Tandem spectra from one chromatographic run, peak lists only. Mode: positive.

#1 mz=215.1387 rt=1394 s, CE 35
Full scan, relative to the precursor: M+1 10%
115.9093/100.0

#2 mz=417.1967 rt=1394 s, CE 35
201.0161/2.0
203.1255/100.0
227.0331/3.1
243.1367/2.7
269.2168/3.4
286.2422/5.1
287.2813/4.8
304.2238/26.7
381.1330/2.5
399.1312/14.8
400.3620/21.6

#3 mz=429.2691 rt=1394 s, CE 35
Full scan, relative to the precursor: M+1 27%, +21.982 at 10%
147.0359/2.1
204.1419/4.4
215.1312/100.0
244.1644/7.2
245.3098/2.1
277.3198/2.8
292.6817/2.7
318.7263/2.5
339.0965/3.6
406.9573/3.7
411.4708/2.6

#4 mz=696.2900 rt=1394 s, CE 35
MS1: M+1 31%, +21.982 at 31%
203.9648/5.9
290.1037/11.1
450.5051/3.3
452.3009/4.1
458.0353/7.5
475.2431/27.9
492.9859/14.7
549.6270/3.2
598.8043/5.3
614.6274/3.4
630.4478/5.1
661.2458/6.6
678.0940/100.0
678.9539/3.1

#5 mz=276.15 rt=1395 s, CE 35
173.0865/3.8
201.0522/100.0

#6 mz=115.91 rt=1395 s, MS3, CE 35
69.8713/100.0

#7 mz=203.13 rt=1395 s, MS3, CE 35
69.9257/100.0
116.1437/5.6
175.3346/2.3
185.0657/93.7

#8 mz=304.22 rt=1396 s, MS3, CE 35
116.0524/11.6
157.2239/13.6
165.0789/9.1
175.2802/19.6
208.1295/15.1
268.5143/21.2
269.1810/6.1
286.0850/93.5
286.7336/13.4
287.3688/100.0

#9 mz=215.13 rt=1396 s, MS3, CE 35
115.9890/100.0

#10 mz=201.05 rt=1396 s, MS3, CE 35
173.0092/100.0

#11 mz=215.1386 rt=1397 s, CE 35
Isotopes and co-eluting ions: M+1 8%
115.9269/100.0

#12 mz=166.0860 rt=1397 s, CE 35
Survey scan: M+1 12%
119.9459/100.0
148.9649/8.8

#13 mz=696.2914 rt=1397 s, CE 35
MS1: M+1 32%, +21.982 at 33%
221.7924/6.8
290.1590/4.1
458.1786/5.3
475.3121/4.7
493.1696/21.3
510.9293/2.3
614.0983/2.5
632.9537/2.6
661.1827/7.4
678.2039/100.0
679.5233/7.8

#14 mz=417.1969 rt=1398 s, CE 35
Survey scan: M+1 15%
157.0492/2.2
203.1319/100.0
241.1469/2.2
268.9641/2.6
286.1831/5.1
287.3129/2.0
304.3245/14.7
399.2446/19.2
400.3268/17.0

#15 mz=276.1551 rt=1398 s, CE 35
173.0674/3.8
201.0616/100.0

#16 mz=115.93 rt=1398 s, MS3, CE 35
69.9715/100.0

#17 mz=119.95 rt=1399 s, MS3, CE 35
52.2794/6.1
91.0576/10.8
92.9836/100.0
102.9170/4.8

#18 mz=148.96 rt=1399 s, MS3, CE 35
130.9784/100.0

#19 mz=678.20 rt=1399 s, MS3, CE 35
255.1826/13.1
290.2711/54.5
300.8922/27.2
329.2780/97.7
457.3324/46.9
458.1108/100.0
475.0426/98.4
661.3114/94.3

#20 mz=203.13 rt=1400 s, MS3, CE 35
70.0125/100.0
115.9307/13.1
185.0279/37.1

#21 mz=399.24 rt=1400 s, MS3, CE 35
115.9296/6.4
185.1171/6.7
193.5767/5.3
199.1608/15.9
241.4490/2.9
244.8706/13.5
265.9341/17.7
269.5283/7.6
294.1572/81.4
353.4638/9.8
381.2489/100.0
382.4512/11.4

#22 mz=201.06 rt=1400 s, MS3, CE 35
173.0524/100.0

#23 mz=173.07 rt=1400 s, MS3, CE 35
85.9292/16.0
86.9148/42.2
105.0279/31.4
127.9980/100.0
155.2574/6.0
156.2772/18.5

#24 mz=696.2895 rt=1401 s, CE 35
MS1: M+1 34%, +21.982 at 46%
222.0566/2.5
273.0317/2.3
290.1066/4.5
329.3760/5.3
458.2072/2.5
475.2235/27.4
493.0276/18.5
533.6024/3.5
609.5079/2.7
661.2952/2.9
678.1779/100.0
679.3248/3.4

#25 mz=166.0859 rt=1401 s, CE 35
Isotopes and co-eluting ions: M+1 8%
119.9641/100.0
148.0372/2.1
148.9109/9.1

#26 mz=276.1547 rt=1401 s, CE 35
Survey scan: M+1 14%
173.0418/3.5
201.0315/100.0

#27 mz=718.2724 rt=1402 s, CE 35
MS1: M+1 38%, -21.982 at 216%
244.0654/8.2
312.1851/45.7
400.4005/7.2
429.2172/100.0
430.2645/16.1
498.5608/6.9
515.3963/45.5
544.3122/6.2
568.8843/8.9
616.9962/6.8
673.5429/8.2
674.1560/7.3
700.3066/62.9
701.3261/42.4

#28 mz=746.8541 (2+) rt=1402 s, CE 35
371.9635/5.1
522.9705/6.2
567.9171/6.6
588.7361/9.7
597.9678/31.0
618.4470/38.1
627.3746/11.5
636.5165/21.5
645.3583/17.3
729.5390/6.5
1044.6807/100.0
1271.6926/18.3
1272.8156/7.2
1289.7479/5.5

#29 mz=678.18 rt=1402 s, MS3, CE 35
221.7109/10.0
290.2448/9.7
329.0873/100.0
458.2769/87.6
475.1436/21.7
661.0795/7.9

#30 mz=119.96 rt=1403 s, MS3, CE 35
71.5399/3.3
93.0352/100.0
102.9633/49.8

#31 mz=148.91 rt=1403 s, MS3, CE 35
121.1457/7.6
130.9396/100.0

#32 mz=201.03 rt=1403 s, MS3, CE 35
173.0341/100.0

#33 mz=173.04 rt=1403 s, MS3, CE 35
86.9326/100.0
104.5359/9.1
128.1450/13.7
143.2125/8.1

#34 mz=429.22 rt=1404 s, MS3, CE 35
226.1143/100.0
244.2368/79.4
369.3858/42.0
381.3062/13.3
384.8987/8.2
385.5714/10.6

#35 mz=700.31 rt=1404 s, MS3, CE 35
411.1833/85.0
480.0828/12.8
497.2996/83.7
498.5237/100.0
572.2750/24.6
655.4748/57.5
683.3990/84.7

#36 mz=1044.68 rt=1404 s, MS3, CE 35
460.4458/15.7
531.5331/22.2
773.6219/14.4
850.3947/16.7
867.9270/11.9
901.8478/17.0
903.4933/14.1
913.4663/17.4
930.6500/30.8
966.6519/11.4
982.7916/11.8
1010.5845/46.7
1026.6917/22.4
1027.6465/100.0

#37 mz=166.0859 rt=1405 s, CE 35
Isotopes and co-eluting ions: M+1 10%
120.0315/100.0
148.9768/9.8

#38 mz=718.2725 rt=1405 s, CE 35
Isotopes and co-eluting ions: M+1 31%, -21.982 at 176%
226.2071/3.0
312.1855/15.8
429.1944/100.0
430.0669/3.4
437.3274/3.9
515.4203/51.0
516.6302/5.2
552.8911/4.6
590.4993/3.9
620.2408/3.9
658.4386/4.3
673.4687/17.6
700.3983/52.0
701.3447/23.2

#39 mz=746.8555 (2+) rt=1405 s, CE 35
514.5458/12.3
523.1140/17.0
597.8208/67.1
609.4914/12.9
618.2492/18.8
627.3627/26.8
636.5941/35.4
645.5638/18.5
729.2921/9.4
1027.5988/15.6
1044.4894/100.0
1045.3579/16.1
1253.5370/14.3
1289.8397/14.2

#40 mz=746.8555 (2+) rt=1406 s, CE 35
523.0663/61.9
568.2183/13.0
597.5444/17.3
618.3753/51.5
627.6912/38.9
636.7646/39.3
645.4760/22.7
728.9473/12.3
1044.5381/87.8
1045.7373/100.0
1271.7990/14.3
1272.6400/15.8
1289.6833/19.7
1290.6532/11.9

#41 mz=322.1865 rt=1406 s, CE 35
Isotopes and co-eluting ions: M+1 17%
156.9593/9.1
158.0387/4.7
175.1274/16.6
190.1286/13.6
245.1729/2.1
262.1257/6.1
263.1421/15.7
287.2469/10.4
288.3240/2.6
305.3200/100.0
313.0610/4.8

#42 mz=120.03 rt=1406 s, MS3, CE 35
91.0209/8.4
92.9313/100.0
102.9608/37.5

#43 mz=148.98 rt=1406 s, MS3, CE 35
131.0079/100.0

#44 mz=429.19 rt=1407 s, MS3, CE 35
147.9082/4.0
189.9710/6.1
225.9677/100.0
244.1345/81.1
286.1111/4.7
326.5939/3.5
371.1155/17.8

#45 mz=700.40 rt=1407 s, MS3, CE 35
243.7878/20.7
297.4142/18.2
312.4828/21.8
411.3262/65.8
433.2689/12.0
497.4223/44.1
498.2028/18.5
501.2208/17.1
526.5095/17.1
544.1995/20.9
572.6555/26.2
655.3110/37.7
673.3261/100.0
683.3586/63.9

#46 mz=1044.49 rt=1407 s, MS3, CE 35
514.2284/23.4
554.5836/38.6
557.3083/20.4
668.1121/37.9
811.4921/25.1
822.4845/28.1
844.5286/29.4
867.7736/14.7
911.5709/33.4
916.7032/36.3
930.4727/16.7
1010.6941/32.1
1026.6123/22.2
1027.5854/100.0

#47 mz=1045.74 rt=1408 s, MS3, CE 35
460.4182/12.2
557.9720/15.5
585.4558/18.2
774.7700/16.6
806.1616/16.7
829.6984/24.0
914.4458/16.6
931.7623/18.0
949.5574/11.8
983.7311/11.3
1010.5881/19.8
1011.4635/16.0
1027.9384/16.4
1028.6597/100.0

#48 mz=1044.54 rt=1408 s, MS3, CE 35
443.3357/7.0
452.5560/3.3
497.2510/8.5
659.7444/13.6
697.1339/12.5
833.8792/6.6
883.7734/4.4
901.8702/5.2
913.8086/5.2
930.7872/36.5
965.3221/9.0
973.3518/9.7
1026.9412/70.7
1027.6815/100.0

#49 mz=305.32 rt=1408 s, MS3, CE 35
111.8858/8.2
139.9334/14.6
157.9622/55.7
190.0930/16.6
242.2451/9.2
259.2281/7.3
260.3529/4.1
262.2340/100.0
288.2533/47.3

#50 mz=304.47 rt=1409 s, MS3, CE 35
141.0122/2.4
158.1164/27.0
184.4607/2.4
217.1260/3.7
219.0235/2.4
242.3900/3.1
244.0348/12.0
245.2612/16.7
258.1489/10.3
259.3443/9.3
262.2670/100.0
263.2501/4.3
287.1543/37.1
288.2980/23.2

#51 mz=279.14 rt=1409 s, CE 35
115.8822/2.3
129.0644/100.0
130.0089/8.0
133.0348/4.8
147.0551/65.9
149.1579/2.6
150.0211/11.9
167.0153/5.1
216.0746/9.5
233.1287/3.3
261.1679/32.9
262.1156/6.5
263.9061/2.2

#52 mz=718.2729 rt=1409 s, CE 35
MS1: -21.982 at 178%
310.1765/5.9
429.2831/100.0
430.4219/8.0
473.7163/8.2
481.5204/4.0
505.0945/8.5
515.4347/27.9
570.7077/3.7
598.9669/11.1
608.0853/7.1
620.3732/5.2
698.0754/5.3
700.3945/44.5
701.2722/30.1

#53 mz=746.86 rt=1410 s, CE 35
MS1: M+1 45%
222.1971/8.5
371.1313/17.5
430.9631/18.1
523.0192/86.3
543.3055/15.0
568.0234/35.4
571.2912/12.8
597.7632/48.2
618.3442/62.4
627.0070/65.1
636.3651/100.0
645.3480/12.9
728.5826/27.3
729.4770/10.3

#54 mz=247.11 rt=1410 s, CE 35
113.8993/3.1
117.9053/4.5
150.0311/100.0
153.1279/20.7
175.1673/14.6
184.1807/3.5
187.1675/6.5
188.0520/5.3
190.9404/3.4
199.1981/37.8
201.0364/74.7
211.9577/3.5
228.9745/59.1
230.1675/28.3

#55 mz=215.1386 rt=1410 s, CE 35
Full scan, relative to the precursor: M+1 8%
70.0158/3.7
71.9655/100.0
116.0564/13.1
117.0613/7.6
118.1145/43.8
154.0627/5.6
155.0208/2.6
171.0839/69.2
172.8896/4.1
182.1781/3.1
198.9565/78.1
199.9047/3.0
208.1394/3.9

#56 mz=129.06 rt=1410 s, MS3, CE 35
83.9302/100.0
111.0034/3.3

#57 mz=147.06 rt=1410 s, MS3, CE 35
75.6699/3.3
83.9765/2.9
130.0487/100.0

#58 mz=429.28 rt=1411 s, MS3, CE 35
207.9775/28.8
226.0229/100.0
244.1341/86.4

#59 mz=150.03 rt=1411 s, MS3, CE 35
103.9956/42.1
132.9352/100.0

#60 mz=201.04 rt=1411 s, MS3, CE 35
152.9686/100.0

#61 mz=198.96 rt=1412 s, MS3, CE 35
171.1017/77.2
181.2286/100.0

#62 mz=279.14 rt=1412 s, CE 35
84.0146/10.8
115.9609/2.1
129.0348/100.0
130.0321/12.1
132.9520/3.8
147.0053/62.5
150.0774/9.6
204.9161/7.1
213.2440/3.2
216.0945/4.8
231.2758/3.5
261.0998/30.2
262.1171/11.0

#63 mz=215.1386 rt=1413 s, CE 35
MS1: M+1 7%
71.9289/100.0
116.0695/6.4
116.9062/4.2
117.9870/19.2
154.0765/6.7
171.0435/64.1
199.0679/58.6
200.0800/2.3
208.1752/2.6

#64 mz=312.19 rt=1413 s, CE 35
169.0694/20.0
196.9805/100.0
213.1800/28.2
291.9846/3.0

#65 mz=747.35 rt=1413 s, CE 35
522.7859/68.8
523.5072/21.9
568.3701/22.7
589.2817/21.3
589.9209/38.2
597.9448/31.1
618.3841/63.2
619.0253/29.0
627.2970/63.1
627.9849/100.0
636.4292/61.5
637.4695/20.3
699.8259/27.1
729.2940/17.4

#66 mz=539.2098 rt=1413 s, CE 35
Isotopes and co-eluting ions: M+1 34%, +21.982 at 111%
204.0427/8.9
244.1971/7.6
274.3440/7.6
318.2305/45.0
370.8530/3.8
374.1529/16.9
413.2634/5.1
495.1405/30.9
521.1526/100.0

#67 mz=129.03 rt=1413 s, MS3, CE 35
83.8882/100.0
101.0608/27.7

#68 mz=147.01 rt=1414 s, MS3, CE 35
88.0581/3.3
129.3378/5.8
130.0092/100.0

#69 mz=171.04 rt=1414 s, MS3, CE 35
71.9347/100.0
99.9365/3.6
142.5069/23.9
143.1257/6.8
151.6553/3.6

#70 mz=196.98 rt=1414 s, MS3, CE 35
69.9442/3.0
126.0175/5.9
153.0621/2.9
169.0314/100.0

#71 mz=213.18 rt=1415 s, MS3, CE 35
69.9755/95.8
116.0115/100.0
143.8791/11.9
185.9394/40.8

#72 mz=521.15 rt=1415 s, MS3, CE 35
167.7600/32.3
210.0680/33.5
227.8384/10.5
318.0392/100.0
336.4138/36.1
353.4099/19.0
362.5685/26.6
367.0396/53.8
371.4846/82.2
391.2876/19.1
413.3234/57.7
446.9238/37.4

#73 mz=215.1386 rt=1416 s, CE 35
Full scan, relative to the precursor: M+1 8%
71.9183/100.0
116.0169/3.6
117.9849/22.8
155.0818/2.1
171.0988/65.9
188.7764/6.6
199.0574/70.8
208.1788/5.4

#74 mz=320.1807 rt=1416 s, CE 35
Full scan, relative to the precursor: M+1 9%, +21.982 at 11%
173.0605/13.0
200.9666/100.0
302.1517/67.0

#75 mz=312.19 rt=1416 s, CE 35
169.1147/15.1
196.9906/100.0
213.0798/35.6

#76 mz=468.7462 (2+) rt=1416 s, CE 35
266.1618/12.9
373.2635/100.0
386.7223/20.4
395.2381/42.0
395.9606/18.3
451.4529/19.8
460.1310/47.6
460.9193/15.1
543.3057/12.5
546.4350/11.7
547.4213/21.6
564.4238/79.5
565.4884/16.8
671.3640/13.7

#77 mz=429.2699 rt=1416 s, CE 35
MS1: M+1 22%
165.8881/4.6
215.1724/100.0
217.1713/4.4
245.3070/4.4
300.2968/6.7
337.2430/4.1
358.9977/6.7
371.3895/7.9
384.3248/4.3
411.4294/15.4
414.7267/18.6
419.8706/3.9
421.2797/12.9
423.0461/8.1

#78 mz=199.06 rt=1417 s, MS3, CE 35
171.1721/100.0

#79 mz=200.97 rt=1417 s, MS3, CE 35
173.0211/100.0

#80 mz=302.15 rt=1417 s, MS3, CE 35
173.0639/9.7
187.0047/11.3
201.1493/6.4
215.1226/61.4
217.0546/100.0
225.0335/2.8
255.1195/7.2
258.1703/2.6
267.1695/4.2
272.0680/6.9
284.4185/13.7

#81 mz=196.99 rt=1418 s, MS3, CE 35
69.9596/6.1
125.9292/8.4
169.0104/100.0

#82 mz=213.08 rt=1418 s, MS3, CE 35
70.1548/23.4
115.9286/100.0

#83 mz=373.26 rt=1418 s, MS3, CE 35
198.2812/8.0
226.0570/100.0
258.3587/3.5
275.9335/9.1
330.3433/3.3
355.6722/8.8
356.3312/47.0

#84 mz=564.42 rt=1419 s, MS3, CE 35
266.1320/3.6
299.4388/2.6
376.3427/2.1
394.2622/2.1
436.3444/16.4
529.4414/36.8
546.4089/72.2
547.3809/100.0
548.4085/3.8

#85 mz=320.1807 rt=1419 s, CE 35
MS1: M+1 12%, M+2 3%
173.1779/10.1
200.9623/100.0
302.2084/58.4

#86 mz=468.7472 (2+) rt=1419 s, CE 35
266.2929/14.3
373.2157/100.0
374.3385/15.5
386.7761/29.0
394.3583/16.0
395.2888/67.9
395.9698/16.9
451.4474/22.6
460.2340/74.5
460.9636/18.2
547.4109/25.9
564.4484/84.3
565.4565/35.1
671.3728/25.1

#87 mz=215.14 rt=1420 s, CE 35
115.9283/100.0

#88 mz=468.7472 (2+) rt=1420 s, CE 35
373.2272/100.0
374.1781/21.3
376.2686/11.8
386.6505/16.3
394.3947/12.1
395.4434/71.1
451.5262/18.5
460.1638/58.5
461.0381/21.1
546.3953/12.1
547.4105/23.3
564.4330/63.5
565.4542/26.6
671.3292/19.3

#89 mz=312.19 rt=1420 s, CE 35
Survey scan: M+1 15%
168.9909/9.8
196.9368/100.0
213.1163/39.8

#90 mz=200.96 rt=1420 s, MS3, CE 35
173.0640/100.0

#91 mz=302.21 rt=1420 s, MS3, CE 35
173.1262/6.5
187.0744/3.3
215.1713/63.2
217.1589/100.0
236.7565/3.3
237.4568/3.5
240.3247/2.6
255.1781/10.5
256.0413/2.7
256.9138/2.9
266.5167/4.3
267.1361/3.9
272.2522/8.0
284.2282/21.4

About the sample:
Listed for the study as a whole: food metagenome, blank sample
Instrument: LTQ-FT (Thermo Fisher Scientific)
Sample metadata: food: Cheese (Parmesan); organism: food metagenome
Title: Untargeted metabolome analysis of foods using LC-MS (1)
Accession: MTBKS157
